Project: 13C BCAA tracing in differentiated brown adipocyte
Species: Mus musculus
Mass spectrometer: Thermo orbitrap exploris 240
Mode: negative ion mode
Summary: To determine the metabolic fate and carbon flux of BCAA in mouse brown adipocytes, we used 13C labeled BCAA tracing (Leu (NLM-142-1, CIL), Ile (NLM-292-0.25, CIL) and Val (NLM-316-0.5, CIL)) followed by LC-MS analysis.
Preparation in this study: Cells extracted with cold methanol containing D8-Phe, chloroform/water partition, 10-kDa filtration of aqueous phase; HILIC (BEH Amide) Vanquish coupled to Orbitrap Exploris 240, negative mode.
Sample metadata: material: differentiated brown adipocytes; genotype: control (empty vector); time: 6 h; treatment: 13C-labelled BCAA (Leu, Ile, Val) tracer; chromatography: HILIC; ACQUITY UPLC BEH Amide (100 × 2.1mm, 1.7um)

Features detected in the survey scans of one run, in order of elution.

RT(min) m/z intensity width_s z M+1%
2.01 196.9944 8.9e5 15 - -
2.01 242.1763 8.5e5 9 1 15
2.01 173.9575 7.4e5 16 1 17
2.01 154.9906 6.7e5 15 1 12
2.01 134.0473 6.4e5 6 - -
2.01 221.0667 6.2e5 11 - -
2.01 193.0175 4.2e5 12 - -
2.01 228.9842 3.9e5 16 - -
2.01 117.9287 2.4e5 18 - -
2.01 199.1706 2.2e5 18 - -
2.01 159.0662 1.9e5 15 - -
2.01 223.0824 1.8e5 10 - -
2.01 202.0687 1.5e5 25 - -
2.01 374.9486 1.5e5 16 - -
2.01 212.9706 1.4e5 9 - -
2.01 150.0561 1.3e5 15 - -
2.01 234.9760 1.2e5 16 - -
2.01 233.9788 1.2e5 16 - -
2.01 201.1496 1.1e5 10 - -
2.01 430.8611 1.0e5 12 - -
2.01 249.0981 1.0e5 8 - -
2.01 342.0874 9.1e4 7 - -
2.01 216.1066 8.6e4 12 - -
2.01 207.0817 7.8e4 9 - -
2.01 111.0313 7.7e4 20 - -
2.01 408.8788 7.5e4 15 - -
2.01 287.1404 7.4e4 11 - -
2.01 311.9019 7.2e4 21 - -
2.01 254.9066 7.1e4 15 - -
2.03 293.1761 1.1e6 11 1 19
2.03 340.1068 1.1e6 3 - -
2.03 149.0456 1.0e6 3 - -
2.03 215.0231 7.0e5 9 - -
2.03 202.0737 6.3e5 12 - -
2.03 164.0353 5.9e5 14 - -
2.03 148.0405 4.6e5 14 - -
2.03 168.0666 4.3e5 15 - -
2.03 311.1689 3.7e5 8 1 23
2.03 80.9168 3.4e5 8 - -
2.03 153.9816 2.9e5 7 - -
2.03 284.2678 2.8e5 17 - -
2.03 78.9189 2.7e5 10 - -
2.03 281.2488 2.6e5 16 1 23
2.03 117.0365 2.4e5 11 - -
2.03 170.9969 2.3e5 3 - -
2.03 193.0255 1.9e5 16 - -
2.03 474.1301 1.8e5 5 - -
2.03 150.0232 1.7e5 14 - -
2.03 292.8916 1.6e5 21 - -
2.03 339.1995 1.6e5 11 - -
2.03 392.9048 1.5e5 16 - -
2.03 434.2660 1.5e5 9 - -
2.03 237.0073 1.4e5 14 - -
2.03 316.9249 1.2e5 15 - -
2.03 213.0882 1.2e5 7 - -
2.03 207.0512 1.1e5 20 - -
2.03 121.9918 1.0e5 15 - -
2.03 223.0281 1.0e5 11 - -
2.03 374.2444 9.9e4 7 - -
2.03 352.9376 9.8e4 17 - -
2.03 267.0544 9.5e4 10 - -
2.03 108.0125 9.4e4 12 - -
2.03 207.1027 9.3e4 5 - -
2.03 125.0356 8.7e4 19 - -
2.03 179.0714 8.6e4 13 - -
2.03 238.0393 8.4e4 6 - -
2.03 226.0293 8.3e4 20 - -
2.03 334.9024 8.2e4 6 - -
2.03 265.1482 8.2e4 18 - -
2.03 285.1822 8.0e4 7 - -
2.03 199.0978 8.0e4 19 - -
2.03 213.1498 7.9e4 9 - -
2.03 96.0091 7.8e4 37 - -
2.03 86.0247 7.4e4 8 - -
2.04 140.9864 1.1e6 37 - -
2.04 202.0725 6.3e5 25 - -
2.04 165.0669 6.0e5 13 - -
2.04 276.0297 5.1e5 59 1 16
2.04 325.1845 4.0e5 9 1 18
2.04 247.9995 3.6e5 10 - -
2.04 175.0248 3.2e5 16 - -
2.04 169.0870 2.9e5 18 - -
2.04 297.1532 1.8e5 9 - -
2.04 144.0302 1.2e5 17 - -
2.04 202.0658 9.5e4 7 - -
2.04 429.2646 9.4e4 4 - -
2.04 197.9939 9.2e4 17 - -
2.04 233.0667 9.1e4 8 - -
2.04 208.0365 7.9e4 12 - -
2.04 253.0931 7.6e4 18 - -
2.04 238.0651 7.1e4 18 - -
2.06 151.0645 4.3e5 18 1 15
2.06 117.0194 4.1e5 26 - -
2.06 259.9995 2.8e5 12 - -
2.06 288.9511 2.5e5 13 - -
2.06 151.0677 1.6e5 14 - -
2.06 241.2174 1.5e5 15 - -
2.06 112.0153 1.5e5 17 - -
2.06 146.0248 1.4e5 19 - -
2.06 474.8540 1.3e5 14 - -
2.06 149.0245 1.1e5 13 - -
2.06 239.0231 1.1e5 10 - -
2.06 133.9959 1.0e5 10 - -
2.06 161.0357 9.9e4 14 - -
2.06 114.9341 8.6e4 21 - -
2.06 309.1711 7.8e4 9 - -
2.06 474.9082 7.8e4 10 - -
2.06 203.0563 7.7e4 7 - -
2.07 148.0616 1.1e6 13 1 8
2.07 166.0622 1.9e5 82 - -
2.07 175.0432 1.6e5 10 - -
2.07 162.0772 1.3e5 14 - -
2.07 276.9431 1.2e5 15 - -
2.07 370.9537 1.1e5 10 - -
2.07 220.0464 9.1e4 16 - -
2.07 155.0715 7.7e4 24 - -
2.07 245.1396 7.4e4 9 - -
2.07 282.0652 7.3e4 6 - -
2.07 243.0544 7.2e4 8 - -
2.08 153.0655 5.7e5 17 - -
2.08 285.0106 4.6e5 11 - -
2.08 281.1244 4.4e5 11 - -
2.08 396.9307 3.8e5 14 1 19
2.08 203.0743 2.9e5 26 - -
2.08 208.0827 2.4e5 11 - -
2.08 159.1027 2.3e5 19 - -
2.08 136.1075 1.9e5 15 - -
2.08 230.0243 1.7e5 38 - -
2.08 98.0247 1.4e5 26 - -
2.08 292.1920 1.3e5 12 - -
2.08 185.1183 1.2e5 17 - -
2.08 156.9442 1.2e5 16 - -
2.08 275.0862 1.1e5 16 - -
2.08 100.0121 1.1e5 12 - -
2.08 130.0147 1.1e5 17 - -
2.08 330.9564 9.8e4 16 - -
2.08 277.0136 9.6e4 22 - -
2.08 195.0411 9.2e4 17 - -
2.08 160.0251 9.1e4 14 - -
2.08 136.9913 8.9e4 47 - -
2.08 114.9363 8.9e4 9 - -
2.08 213.1133 8.2e4 16 - -
2.08 134.9932 8.1e4 9 - -
2.08 197.0223 7.9e4 10 - -
2.08 176.9837 7.2e4 13 - -
2.08 299.0443 7.2e4 6 - -
2.08 127.0151 7.0e4 24 - -
2.08 128.0354 7.0e4 15 - -
2.10 183.0874 8.5e5 9 - -
2.10 99.0088 5.7e5 12 - -
2.10 72.9931 5.6e5 19 - -
2.10 187.0976 4.8e5 18 - -
2.10 267.0907 2.7e5 15 - -
2.10 270.9351 2.4e5 15 - -
2.10 161.0455 2.2e5 17 - -
2.10 152.0064 2.1e5 10 - -
2.10 184.0286 2.0e5 15 - -
2.10 199.9782 1.7e5 13 - -
2.10 191.0801 1.5e5 4 - -
2.10 162.0197 1.5e5 16 - -
2.10 207.0048 1.2e5 33 - -
2.10 269.2487 1.1e5 16 - -
2.10 156.9985 9.9e4 25 - -
2.10 152.9863 9.5e4 10 - -
2.10 158.9773 9.4e4 17 - -
2.10 156.0052 9.2e4 25 - -
2.10 202.0616 8.5e4 15 - -
2.10 185.0820 8.0e4 27 - -
2.10 228.2050 7.6e4 12 - -
2.10 345.0911 7.5e4 19 - -
2.10 145.0143 7.1e4 16 - -
2.11 127.0168 9.5e5 17 - -
2.11 237.0617 6.4e5 21 - -
2.11 137.0456 3.0e5 17 - -
2.11 414.8869 2.7e5 13 - -
2.11 88.0404 2.0e5 11 - -
2.11 307.0469 1.9e5 9 - -
2.11 265.0751 1.7e5 16 - -
2.11 147.0299 1.1e5 16 - -
2.11 194.0536 9.4e4 9 - -
2.11 212.0315 8.9e4 10 - -
2.11 105.0194 8.5e4 15 - -
2.11 165.0194 7.7e4 15 - -
2.13 71.0139 1.1e6 18 - -
2.13 365.1174 3.4e5 16 - -
2.13 226.0433 2.5e5 10 - -
2.13 292.9769 2.3e5 11 - -
2.13 121.0885 2.3e5 15 - -
2.13 233.0100 2.1e5 11 - -
2.13 412.9046 1.7e5 13 - -
2.13 145.0871 1.4e5 35 - -
2.13 202.0893 1.4e5 17 - -
2.13 311.0443 1.3e5 10 - -
2.13 294.1197 1.2e5 16 - -
2.13 74.0248 1.1e5 13 - -
2.13 275.0571 1.0e5 10 - -
2.13 223.0462 1.0e5 17 - -
2.13 202.0934 8.9e4 22 - -
2.13 133.9997 8.6e4 8 - -
2.13 103.0312 8.5e4 19 - -
2.13 303.0212 7.6e4 10 - -
2.13 168.9894 7.4e4 32 - -
2.14 161.0026 5.8e5 15 - -
2.14 355.0878 2.6e5 13 - -
2.14 319.0106 1.9e5 16 - -
2.14 103.0037 1.8e5 15 - -
2.14 178.0509 1.7e5 16 - -
2.14 336.9100 1.6e5 13 - -
2.14 255.9607 1.6e5 15 - -
2.14 170.0459 1.3e5 9 - -
2.14 206.0207 1.1e5 62 - -
2.14 195.0507 1.1e5 10 - -
2.14 197.0124 1.0e5 9 - -
2.14 126.0309 8.8e4 16 - -
2.16 85.0295 4.2e5 26 - -
2.16 129.0139 3.9e5 18 - -
2.16 347.2799 3.6e5 14 1 25
2.16 279.0294 3.5e5 72 - -
2.16 194.0571 2.7e5 15 - -
2.16 336.9645 2.6e5 16 - -
2.16 330.9021 2.3e5 16 - -
2.16 375.3114 2.0e5 14 1 27
2.16 235.1817 1.9e5 13 - -
2.16 178.0439 1.3e5 16 - -
2.16 114.0278 1.3e5 18 - -
2.16 231.0874 1.1e5 10 - -
2.16 256.9576 1.0e5 17 - -
2.16 249.0518 8.5e4 11 - -
2.16 496.8903 8.3e4 11 - -
2.16 95.9761 7.3e4 36 - -
2.17 227.2018 3.7e5 18 - -
2.17 156.9908 3.6e5 50 - -
2.17 163.0401 3.0e5 18 - -
2.17 253.0207 2.8e5 14 - -
2.17 315.9273 2.0e5 15 - -
2.17 173.1183 1.6e5 19 - -
2.17 308.1353 1.5e5 20 - -
2.17 373.2956 1.3e5 10 - -
2.17 295.1401 1.3e5 17 - -
2.17 155.9470 1.3e5 16 - -
2.17 200.0023 1.0e5 6 - -
2.17 227.1654 1.0e5 16 - -
2.17 234.0078 9.9e4 7 - -
2.17 301.0000 7.6e4 18 - -
2.17 151.0714 7.4e4 7 - -
2.19 256.9614 3.2e5 11 - -
2.19 238.0933 1.7e5 12 - -
2.19 103.0401 1.2e5 27 - -
2.19 294.9429 1.1e5 16 - -
2.19 474.9650 1.1e5 14 - -
2.19 338.9638 1.0e5 6 - -
2.19 163.0612 7.7e4 15 - -
2.20 157.1234 3.7e5 24 - -
2.20 223.0202 2.3e5 46 - -
2.20 171.1391 2.0e5 17 - -
2.20 214.0490 1.9e5 7 - -
2.20 119.0171 1.8e5 50 - -
2.20 173.0819 1.4e5 27 - -
2.20 227.1289 1.3e5 18 - -
2.20 167.0350 1.1e5 22 - -
2.20 151.0691 1.1e5 17 - -
2.20 316.9824 9.5e4 9 - -
2.20 216.0459 8.5e4 9 - -
2.20 277.0737 7.4e4 12 - -
2.21 113.9913 1.9e5 4 - -
2.21 327.1300 1.5e5 16 - -
2.21 332.0594 1.2e5 23 - -
2.21 208.9347 1.1e5 9 - -
2.21 143.1078 7.9e4 12 - -
2.21 272.9913 7.5e4 12 - -
2.23 202.0827 8.3e5 4 - -
2.23 202.0864 5.0e5 7 - -
2.23 116.9725 2.9e5 20 - -
2.23 202.0707 2.7e5 21 - -
2.23 170.9902 1.7e5 7 - -
2.23 202.0900 1.6e5 7 - -
2.23 234.0984 1.6e5 14 - -
2.23 142.0203 1.5e5 24 - -
2.23 309.0706 1.4e5 14 - -
2.23 196.0252 1.1e5 34 - -
2.23 171.0046 1.0e5 6 - -
2.23 109.0408 9.6e4 14 - -
2.24 306.1309 5.4e5 14 1 18
2.24 79.9573 2.5e5 32 - -
2.24 203.0860 2.1e5 23 - -
2.24 96.9600 1.9e5 9 - -
2.24 195.0140 1.1e5 14 - -
2.24 184.0616 8.9e4 16 - -
2.24 118.9696 8.8e4 20 - -
2.24 273.0562 8.4e4 11 - -
2.24 135.0664 7.2e4 8 - -
2.26 253.0001 6.8e5 7 - -
2.26 171.9966 4.6e5 7 - -
2.26 228.9555 3.2e5 7 - -
2.26 335.0034 1.1e5 8 - -
2.26 202.0544 8.6e4 7 - -
2.26 268.9741 7.3e4 6 - -
2.27 364.9827 2.3e5 6 - -
2.27 230.9525 9.8e4 7 - -
2.27 399.0714 9.6e4 9 - -
2.27 138.9707 9.2e4 52 - -
2.27 282.0865 9.1e4 12 - -
2.29 255.9746 9.3e5 8 - -
2.29 170.9931 4.0e5 3 - -
2.29 79.9573 2.5e5 23 - -
2.29 271.0592 1.7e5 14 - -
2.29 271.9487 1.4e5 8 - -
2.29 357.0824 1.1e5 19 - -
2.29 315.0160 7.5e4 5 - -
2.29 122.9788 7.5e4 13 - -
2.30 191.0133 6.9e5 9 1 7
2.30 340.9517 1.3e5 9 - -
2.32 99.0087 1.8e5 9 - -
2.32 182.9887 1.7e5 66 - -
2.32 203.0869 1.3e5 14 - -
2.32 166.0590 1.3e5 31 - -
2.32 198.9804 1.1e5 8 - -
2.32 159.0299 9.0e4 12 - -
2.32 407.1095 8.9e4 10 - -
2.32 313.9334 7.3e4 8 - -
2.33 113.9914 2.5e5 7 - -
2.34 179.9890 5.7e5 64 - -
2.34 235.0824 3.7e5 16 - -
2.34 288.0921 2.1e5 14 - -
2.36 165.0557 9.8e5 44 - -
2.36 135.0759 4.8e5 22 - -
2.36 349.1038 2.9e5 10 1 24
2.36 261.0382 2.7e5 20 1 14
2.36 87.0451 2.7e5 4 - -
2.36 295.1036 2.5e5 15 1 16
2.36 298.0782 2.0e5 13 - -
2.36 107.0503 1.7e5 37 - -
2.36 187.0193 1.1e5 9 - -
2.36 121.0267 7.4e4 16 - -
2.37 325.1507 4.2e5 18 1 16
2.37 143.9915 2.7e5 20 - -
2.37 163.0400 1.9e5 6 - -
2.37 328.1253 1.8e5 13 - -
2.37 245.1144 1.3e5 17 - -
2.37 212.0412 1.1e5 9 - -
2.37 271.0825 8.4e4 10 - -
2.37 236.9936 8.4e4 21 - -
2.38 203.0326 9.2e5 11 1 11
2.38 185.0222 3.1e5 9 - -
2.41 299.0775 4.5e5 18 - -
2.41 164.0214 3.5e5 113 - -
2.41 255.0472 2.4e5 26 - -
2.41 178.9881 1.7e5 16 - -
2.41 231.0988 7.2e4 17 - -
2.42 219.9897 2.8e5 11 - -
2.42 143.0714 1.2e5 24 - -
2.44 203.0326 9.6e5 7 1 11
2.44 206.0072 2.4e5 14 - -
2.44 181.0004 1.4e5 37 - -
2.44 217.0175 1.1e5 17 - -
2.45 228.0282 1.7e5 24 - -
2.45 265.0480 1.1e5 12 - -
2.45 285.0358 7.7e4 18 - -
2.47 94.9808 7.7e5 8 - -
2.47 182.0403 3.2e5 13 - -
2.47 211.0282 1.9e5 13 - -
2.47 193.0718 1.4e5 9 - -
2.47 134.0459 1.1e5 12 - -
2.47 219.0064 9.9e4 18 - -
2.47 268.0789 8.8e4 12 - -
2.47 205.0829 8.0e4 15 - -
2.48 180.0336 5.8e5 12 1 8
2.48 114.9948 2.0e5 43 - -
2.48 163.0400 1.8e5 4 - -
2.48 167.9972 1.2e5 10 - -
2.48 97.0407 9.4e4 14 - -
2.48 241.0598 8.1e4 14 - -
2.49 165.0193 6.1e5 4 - -
2.49 217.0030 2.2e5 25 - -
2.51 225.0980 2.0e5 11 - -
2.52 171.9863 6.7e5 3 - -
2.52 253.0931 2.0e5 14 - -
2.52 163.0400 1.7e5 5 - -
2.52 181.0176 1.3e5 9 - -
2.52 251.0151 7.8e4 8 - -
2.53 231.0276 3.2e5 11 1 13
2.53 90.0184 1.3e5 4 - -
2.53 229.0486 7.1e4 13 - -
2.55 242.1763 3.7e5 10 1 20
2.55 281.0880 7.2e4 5 - -
2.56 116.0354 1.1e5 60 - -
2.56 138.9857 8.1e4 16 - -
2.58 116.9286 7.7e5 43 - -
2.58 165.0193 7.3e5 9 1 8
2.58 280.0675 2.5e5 17 - -
2.58 231.9436 2.5e5 53 - -
2.58 289.0332 2.2e5 8 - -
2.58 86.0248 1.2e5 6 - -
2.58 135.0663 8.7e4 9 - -
2.59 162.9399 2.0e5 34 - -
2.59 202.0670 1.5e5 8 - -
2.59 264.0127 1.4e5 21 - -
2.59 401.2404 1.4e5 18 - -
2.59 270.0885 1.3e5 12 - -
2.59 255.9683 1.3e5 22 - -
